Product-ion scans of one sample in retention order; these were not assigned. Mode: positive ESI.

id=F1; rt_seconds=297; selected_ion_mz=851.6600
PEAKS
347.319;3%
509.437;16%
527.317;22%
671.422;43%
672.404;13%
689.313;100%
690.375;27%
731.321;3%
790.321;3%
791.447;82%
792.447;20%
832.133;4%
833.444;19%
834.375;9%
$$$$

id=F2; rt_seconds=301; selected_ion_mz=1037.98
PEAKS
441.356;7%
536.241;4%
554.536;5%
596.467;7%
597.552;3%
667.625;6%
685.524;100%
686.579;28%
695.404;4%
696.527;4%
808.647;3%
877.582;5%
905.620;15%
906.632;4%
923.736;17%
924.713;5%
1018.687;48%
1019.680;26%
$$$$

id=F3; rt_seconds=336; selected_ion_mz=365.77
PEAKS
203.080;76%
204.131;4%
274.998;6%
305.181;100%
306.218;14%
347.117;97%
348.172;24%
349.045;3%
$$$$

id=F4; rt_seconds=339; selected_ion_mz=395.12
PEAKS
134.026;100%
135.047;5%
282.228;10%
323.358;83%
324.301;12%
376.151;22%
377.159;19%
378.187;14%
$$$$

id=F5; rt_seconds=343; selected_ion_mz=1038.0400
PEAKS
441.402;5%
554.435;3%
596.433;8%
667.576;7%
685.484;100%
686.576;26%
695.517;7%
792.493;3%
877.446;6%
878.671;4%
887.692;3%
905.652;15%
906.583;3%
923.666;10%
924.570;5%
1018.705;41%
1019.808;21%
$$$$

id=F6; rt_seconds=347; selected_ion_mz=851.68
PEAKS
509.366;18%
527.299;28%
528.222;5%
671.468;54%
672.455;18%
689.406;100%
690.417;33%
731.364;8%
791.357;98%
792.442;32%
832.679;6%
833.414;29%
834.091;2%
834.720;8%
$$$$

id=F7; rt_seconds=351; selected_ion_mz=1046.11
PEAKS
463.387;17%
594.560;6%
693.668;24%
694.587;6%
707.529;80%
708.673;29%
709.580;10%
723.681;7%
800.605;84%
801.587;39%
802.575;19%
814.673;15%
815.651;8%
816.675;10%
913.674;4%
931.749;11%
932.831;10%
933.732;6%
945.868;5%
946.782;7%
972.967;7%
974.014;4%
1008.713;8%
1016.900;15%
1017.923;6%
1026.723;100%
1027.791;76%
1028.823;40%
$$$$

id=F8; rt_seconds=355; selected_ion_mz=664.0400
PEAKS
365.310;17%
421.360;6%
501.396;15%
502.140;3%
524.237;14%
542.193;16%
551.394;23%
552.458;5%
574.224;3%
607.348;100%
608.483;36%
645.265;16%
646.256;14%
647.268;5%
653.957;3%
$$$$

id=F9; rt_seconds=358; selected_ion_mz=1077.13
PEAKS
723.708;29%
724.552;45%
725.660;26%
830.592;23%
831.661;100%
832.606;28%
833.772;4%
962.590;4%
963.679;4%
1003.774;4%
1008.413;5%
1047.778;9%
1057.734;76%
1058.778;38%
1059.660;18%
$$$$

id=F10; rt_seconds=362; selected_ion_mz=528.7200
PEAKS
305.083;4%
347.148;85%
348.186;12%
365.144;96%
366.251;14%
407.251;5%
408.127;8%
437.261;3%
467.221;100%
468.230;29%
469.332;6%
497.272;3%
509.253;45%
510.361;16%
511.231;5%
$$$$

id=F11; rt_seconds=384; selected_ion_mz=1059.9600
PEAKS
463.418;19%
594.538;7%
707.522;91%
708.551;32%
709.619;9%
723.588;18%
742.696;6%
814.591;100%
815.605;43%
816.674;36%
830.676;6%
945.790;23%
946.720;12%
947.719;13%
960.857;5%
961.864;5%
986.869;8%
987.822;5%
988.785;6%
1022.747;6%
1023.705;6%
1024.803;6%
1030.871;12%
1031.826;5%
1032.848;5%
1040.684;79%
1041.740;58%
1042.840;34%
$$$$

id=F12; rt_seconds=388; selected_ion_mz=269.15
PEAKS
135.959;4%
211.082;12%
224.172;7%
228.052;7%
241.047;4%
250.099;31%
251.112;64%
252.082;47%
253.045;100%
253.961;24%
255.042;9%
257.135;3%
$$$$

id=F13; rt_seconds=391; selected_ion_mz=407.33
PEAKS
245.054;10%
287.068;26%
329.119;28%
347.053;100%
348.079;16%
364.903;7%
389.141;21%
390.179;23%
$$$$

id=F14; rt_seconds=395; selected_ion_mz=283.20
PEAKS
193.004;12%
211.182;3%
238.177;10%
240.000;2%
242.089;8%
246.043;6%
264.172;16%
265.108;100%
266.107;45%
267.091;42%
268.053;6%
$$$$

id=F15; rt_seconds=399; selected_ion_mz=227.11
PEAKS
69.934;18%
129.091;22%
143.010;19%
169.014;85%
170.044;12%
182.083;9%
183.133;5%
185.979;39%
186.909;3%
198.062;18%
199.153;65%
204.000;2%
208.149;56%
209.095;100%
210.105;44%
211.091;42%
$$$$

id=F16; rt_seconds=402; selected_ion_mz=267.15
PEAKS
248.267;6%
249.036;56%
250.109;24%
251.053;100%
252.034;22%
253.023;17%
$$$$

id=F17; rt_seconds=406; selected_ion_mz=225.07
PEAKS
126.866;3%
129.103;8%
180.000;5%
181.050;3%
183.006;12%
184.045;4%
196.088;8%
197.111;20%
197.989;11%
206.036;26%
207.069;37%
208.056;35%
209.043;100%
210.999;25%
212.865;3%
$$$$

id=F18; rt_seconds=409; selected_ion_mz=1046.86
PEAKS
463.496;10%
464.499;4%
694.685;4%
707.549;20%
708.654;30%
709.533;14%
723.660;5%
800.741;11%
801.682;54%
802.641;39%
803.468;10%
815.042;4%
815.678;9%
816.631;13%
932.816;18%
946.775;4%
1017.871;14%
1027.714;100%
1028.847;72%
1029.823;16%
$$$$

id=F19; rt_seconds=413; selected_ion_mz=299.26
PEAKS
136.136;11%
170.134;8%
186.040;31%
240.045;9%
243.232;8%
254.087;13%
255.216;19%
271.136;9%
280.273;4%
281.111;100%
282.225;40%
$$$$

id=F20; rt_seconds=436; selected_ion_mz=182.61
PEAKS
124.922;6%
136.070;21%
140.969;9%
141.956;3%
146.044;2%
155.078;13%
162.135;7%
163.983;100%
165.081;32%
$$$$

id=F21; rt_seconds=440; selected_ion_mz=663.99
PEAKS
365.315;18%
421.179;9%
501.485;9%
502.499;3%
524.177;6%
542.182;5%
551.469;29%
552.641;7%
602.867;4%
607.469;100%
608.530;29%
645.359;5%
646.273;7%
$$$$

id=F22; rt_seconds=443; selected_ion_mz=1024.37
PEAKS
441.226;2%
536.319;2%
554.472;6%
582.432;7%
667.534;4%
671.578;31%
672.637;7%
681.632;4%
685.507;100%
686.551;28%
695.444;6%
863.532;6%
891.500;14%
892.725;2%
909.641;14%
910.725;5%
978.870;3%
994.864;2%
1004.687;55%
1005.687;30%
1006.614;10%
$$$$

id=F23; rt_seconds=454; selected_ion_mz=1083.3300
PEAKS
966.636;2%
1063.871;41%
1064.784;100%
1065.878;47%
$$$$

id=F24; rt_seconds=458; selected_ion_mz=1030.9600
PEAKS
463.091;4%
693.562;39%
705.545;4%
707.670;56%
708.636;5%
786.702;74%
787.687;9%
800.649;34%
867.355;13%
931.909;5%
969.544;14%
970.268;15%
1002.760;12%
1012.762;100%
1013.669;50%
$$$$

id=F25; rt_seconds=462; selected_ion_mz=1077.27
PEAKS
480.320;2%
723.591;33%
724.507;65%
725.554;21%
726.684;2%
734.595;3%
830.609;27%
831.610;100%
832.706;37%
833.543;4%
960.684;3%
962.671;13%
963.682;3%
1003.802;10%
1023.037;3%
1031.868;3%
1047.929;15%
1048.858;11%
1057.732;54%
1058.838;27%
1059.551;8%
$$$$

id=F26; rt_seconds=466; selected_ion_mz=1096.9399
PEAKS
745.635;12%
755.588;5%
1037.546;2%
1066.818;3%
1077.633;7%
1078.720;100%
1079.745;52%
$$$$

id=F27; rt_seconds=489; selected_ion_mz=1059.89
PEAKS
463.446;9%
594.636;2%
707.534;89%
708.510;30%
709.636;2%
723.544;7%
814.692;100%
815.682;44%
816.609;32%
945.710;24%
946.951;9%
947.592;6%
960.909;2%
987.864;4%
1023.775;5%
1030.636;8%
1032.913;8%
1035.138;6%
1040.182;13%
1040.742;79%
1041.781;79%
1042.770;45%
1044.231;4%
$$$$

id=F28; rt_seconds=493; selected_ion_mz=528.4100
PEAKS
347.230;72%
348.256;9%
365.223;80%
366.272;6%
467.223;100%
468.302;22%
509.328;50%
510.510;12%
$$$$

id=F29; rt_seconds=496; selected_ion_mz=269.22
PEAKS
134.005;8%
211.129;9%
224.132;3%
226.133;3%
240.004;9%
241.132;6%
250.142;29%
251.148;59%
252.068;38%
252.972;100%
253.968;17%
254.993;10%
260.189;6%
$$$$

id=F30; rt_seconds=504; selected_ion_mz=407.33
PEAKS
245.041;10%
245.990;37%
251.041;22%
287.137;9%
291.226;9%
295.091;4%
347.167;100%
348.091;4%
362.228;24%
363.177;46%
364.188;13%
388.252;67%
389.184;93%
390.191;98%
391.325;9%
$$$$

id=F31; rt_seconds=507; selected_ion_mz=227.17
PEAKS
69.906;15%
114.994;5%
129.073;25%
162.003;4%
168.043;9%
169.180;4%
181.095;6%
182.015;23%
183.045;4%
186.961;9%
198.115;13%
199.119;42%
208.076;73%
209.047;100%
210.102;45%
211.070;43%
$$$$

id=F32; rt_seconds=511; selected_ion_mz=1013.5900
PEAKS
509.276;8%
527.267;6%
671.391;22%
672.501;4%
689.341;37%
690.440;9%
791.416;4%
833.449;46%
834.430;13%
851.401;100%
852.376;29%
953.407;88%
954.509;26%
994.611;5%
995.452;17%
996.473;11%
$$$$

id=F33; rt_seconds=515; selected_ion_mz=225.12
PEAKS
127.003;2%
129.014;9%
165.008;3%
182.041;4%
196.005;2%
197.075;6%
205.913;100%
206.919;40%
208.047;33%
209.080;37%
211.003;4%
$$$$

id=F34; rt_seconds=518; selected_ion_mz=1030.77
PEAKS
463.412;15%
594.569;10%
595.642;3%
693.617;40%
694.726;8%
705.373;12%
707.550;55%
708.703;13%
786.558;56%
787.649;21%
800.663;38%
801.690;12%
849.442;19%
867.412;49%
868.412;15%
869.429;11%
917.775;12%
918.820;10%
931.693;12%
932.707;10%
958.985;11%
969.399;100%
970.470;27%
971.452;12%
1002.957;7%
1011.476;13%
1012.700;42%
1013.717;12%
$$$$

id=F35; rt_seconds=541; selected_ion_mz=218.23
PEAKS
129.000;3%
130.077;16%
148.053;27%
173.040;8%
175.119;69%
189.100;14%
190.087;12%
199.107;55%
200.066;100%
201.097;97%
$$$$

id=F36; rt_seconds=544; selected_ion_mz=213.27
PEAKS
69.921;6%
150.022;13%
153.009;7%
166.095;3%
167.084;7%
168.050;4%
171.081;7%
184.100;5%
185.098;18%
186.135;3%
194.125;10%
194.988;100%
196.077;42%
197.121;16%
$$$$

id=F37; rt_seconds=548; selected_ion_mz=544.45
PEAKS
336.000;3%
363.161;32%
365.189;13%
381.212;49%
397.137;6%
415.281;11%
428.364;3%
469.065;45%
471.193;12%
483.253;51%
499.228;6%
500.182;3%
525.268;100%
526.275;93%
527.347;49%
$$$$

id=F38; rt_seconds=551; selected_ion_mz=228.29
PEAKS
69.948;6%
86.043;2%
114.044;3%
116.133;2%
129.020;9%
130.144;2%
166.133;2%
168.045;2%
169.051;12%
170.043;2%
170.956;2%
182.094;4%
183.193;8%
184.093;4%
185.136;2%
199.125;11%
200.094;6%
209.160;8%
210.068;51%
211.051;100%
212.097;19%
$$$$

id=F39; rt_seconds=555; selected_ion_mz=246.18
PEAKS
85.955;4%
117.952;5%
129.041;10%
147.136;4%
148.031;29%
154.909;2%
156.046;4%
175.137;6%
179.044;4%
184.960;16%
185.992;7%
199.091;22%
200.051;4%
201.094;9%
203.091;6%
204.091;2%
205.069;11%
217.226;4%
227.014;95%
228.176;77%
229.123;100%
230.098;8%
$$$$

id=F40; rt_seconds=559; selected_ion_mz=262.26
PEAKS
129.087;9%
129.997;3%
145.095;2%
147.080;8%
147.998;2%
172.141;6%
173.135;4%
182.135;3%
216.910;3%
226.185;9%
227.180;2%
233.144;5%
234.106;5%
235.171;4%
243.161;18%
244.078;100%
245.122;54%
246.190;3%
254.266;2%
$$$$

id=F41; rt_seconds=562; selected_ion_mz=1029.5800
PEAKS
463.484;12%
594.495;7%
693.639;24%
705.413;15%
707.577;24%
786.654;26%
800.627;21%
849.376;17%
867.444;53%
868.279;19%
917.651;8%
931.773;4%
958.821;5%
969.416;100%
970.416;35%
1003.051;4%
1009.684;4%
1010.737;7%
1011.393;28%
1012.558;20%
$$$$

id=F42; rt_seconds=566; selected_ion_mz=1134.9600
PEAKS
783.538;33%
784.559;7%
792.599;7%
890.603;12%
1115.664;8%
1116.670;100%
1117.759;47%
$$$$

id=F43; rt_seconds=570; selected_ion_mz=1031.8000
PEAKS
463.442;24%
464.377;7%
527.348;60%
693.659;41%
694.669;15%
707.678;77%
708.721;22%
709.590;5%
786.618;64%
787.683;16%
788.546;6%
800.655;52%
801.660;21%
868.430;24%
869.372;8%
883.540;6%
917.583;15%
918.689;9%
931.822;15%
932.954;10%
959.808;7%
970.453;52%
971.356;19%
1002.931;6%
1003.911;6%
1012.717;100%
1013.776;80%
1014.807;23%
$$$$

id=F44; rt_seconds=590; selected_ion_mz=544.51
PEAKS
363.226;23%
381.214;45%
411.050;5%
428.286;9%
443.182;2%
445.182;2%
460.909;2%
463.364;3%
469.227;4%
471.227;4%
483.258;50%
484.216;25%
485.273;2%
487.412;5%
500.317;4%
501.273;2%
514.455;2%
525.192;100%
526.220;94%
527.300;53%
528.244;14%
534.067;16%
$$$$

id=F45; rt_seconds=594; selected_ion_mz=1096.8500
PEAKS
727.456;2%
745.582;14%
754.670;15%
755.727;5%
1060.473;7%
1061.636;4%
1077.561;12%
1078.681;100%
1079.787;53%
$$$$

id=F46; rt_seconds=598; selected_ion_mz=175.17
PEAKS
59.888;16%
111.952;22%
114.976;4%
116.001;15%
128.974;35%
129.990;14%
131.948;6%
146.996;3%
156.086;3%
156.960;100%
157.928;38%
159.049;16%
$$$$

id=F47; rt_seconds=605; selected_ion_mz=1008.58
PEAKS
324.999;13%
441.228;6%
486.727;2%
667.545;9%
671.490;37%
681.589;5%
685.532;53%
780.500;4%
849.412;5%
860.319;5%
876.636;2%
877.556;10%
878.545;2%
892.455;2%
895.771;5%
934.730;8%
948.319;6%
962.273;2%
962.864;10%
963.369;8%
973.000;2%
978.545;3%
985.396;8%
988.538;10%
989.064;21%
989.690;17%
990.517;100%
991.534;27%
$$$$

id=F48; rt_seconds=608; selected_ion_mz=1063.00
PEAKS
479.419;5%
709.622;19%
710.508;23%
711.642;5%
723.593;28%
724.524;60%
725.548;17%
815.754;4%
816.629;37%
817.582;96%
818.669;46%
819.667;11%
830.748;9%
831.635;23%
832.678;7%
948.747;19%
949.816;8%
962.688;6%
963.640;8%
989.831;16%
990.693;5%
1017.682;5%
1025.780;6%
1026.774;4%
1033.837;17%
1043.711;100%
1044.774;44%
1045.778;12%
$$$$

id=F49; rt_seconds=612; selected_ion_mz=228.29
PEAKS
85.950;3%
113.954;8%
115.955;9%
128.997;6%
143.042;3%
169.081;28%
170.038;16%
171.070;10%
183.114;21%
184.007;5%
184.959;3%
199.140;9%
200.054;19%
201.102;9%
209.112;18%
210.055;41%
210.989;100%
212.097;18%
$$$$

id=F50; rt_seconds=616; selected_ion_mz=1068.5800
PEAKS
726.771;3%
1032.321;4%
1048.852;49%
1049.776;57%
1050.761;100%
1051.816;12%
$$$$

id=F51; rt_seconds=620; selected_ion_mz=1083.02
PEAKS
730.611;3%
739.533;2%
740.634;10%
741.738;2%
745.604;5%
837.513;2%
838.547;3%
984.822;2%
1046.728;6%
1047.709;3%
1063.772;73%
1064.725;100%
1065.707;57%
$$$$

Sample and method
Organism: Bacillus subtilis
MS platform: LTQ FT
This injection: strain: 3610; method: flow-probe liquid microjunction sampling, LTQ FT, MS1; material: microbial culture
Data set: 40 Microbial Strains Worldwide Real-Time Metabolomics Using Flow-Probe Raw Thermo Files
